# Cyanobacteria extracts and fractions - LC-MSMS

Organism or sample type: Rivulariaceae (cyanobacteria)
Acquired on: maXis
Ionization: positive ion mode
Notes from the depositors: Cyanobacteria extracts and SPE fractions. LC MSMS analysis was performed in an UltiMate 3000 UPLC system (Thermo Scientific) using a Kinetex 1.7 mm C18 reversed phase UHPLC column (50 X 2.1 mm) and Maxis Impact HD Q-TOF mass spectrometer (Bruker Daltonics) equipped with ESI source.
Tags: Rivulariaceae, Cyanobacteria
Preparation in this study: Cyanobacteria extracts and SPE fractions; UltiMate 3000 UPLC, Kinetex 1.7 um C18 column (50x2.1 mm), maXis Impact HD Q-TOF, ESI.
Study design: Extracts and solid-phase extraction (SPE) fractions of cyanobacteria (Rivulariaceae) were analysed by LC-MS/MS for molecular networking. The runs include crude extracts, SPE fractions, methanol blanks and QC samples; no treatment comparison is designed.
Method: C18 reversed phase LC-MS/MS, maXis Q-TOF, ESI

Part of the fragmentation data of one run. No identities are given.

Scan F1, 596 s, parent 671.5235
671.523 100
668.543 2
281.234 1

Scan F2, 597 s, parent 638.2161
635.522 100
636.526 50

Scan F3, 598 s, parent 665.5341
665.534 100
662.544 1
663.503 1
662.439 1

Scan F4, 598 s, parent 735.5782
735.577 100
142.913 13
733.543 5
269.235 3
732.534 3
664.451 2
732.582 2
144.909 1
308.254 1
171.096 1
357.270 1
281.234 1
89.026 1
603.526 1

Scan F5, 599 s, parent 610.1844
355.061 100
239.078 39
299.049 38
284.996 38
356.061 34
221.066 22
357.059 20
149.020 16
266.984 16
167.032 16
281.038 15
418.989 14
300.050 11
415.030 11

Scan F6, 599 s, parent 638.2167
635.523 100
636.526 47

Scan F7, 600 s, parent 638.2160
635.522 100
636.526 49

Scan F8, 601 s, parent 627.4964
627.496 100
624.521 2
281.233 2
355.058 1
341.261 1
625.526 1

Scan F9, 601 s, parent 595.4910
595.491 100
592.496 49
281.234 13
593.499 13
310.302 9
299.047 7
355.061 6
593.395 5
284.993 5
281.038 4
593.440 4
239.078 3
327.322 3
593.332 3

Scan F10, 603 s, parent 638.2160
635.522 100
636.526 50

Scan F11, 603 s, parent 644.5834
641.512 100
642.515 58

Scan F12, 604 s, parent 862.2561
355.060 100
237.062 53
371.093 37
356.062 33
299.049 32
359.019 32
429.083 27
357.057 17
284.996 12
372.093 12
223.046 12
341.007 11
281.038 11
430.082 10
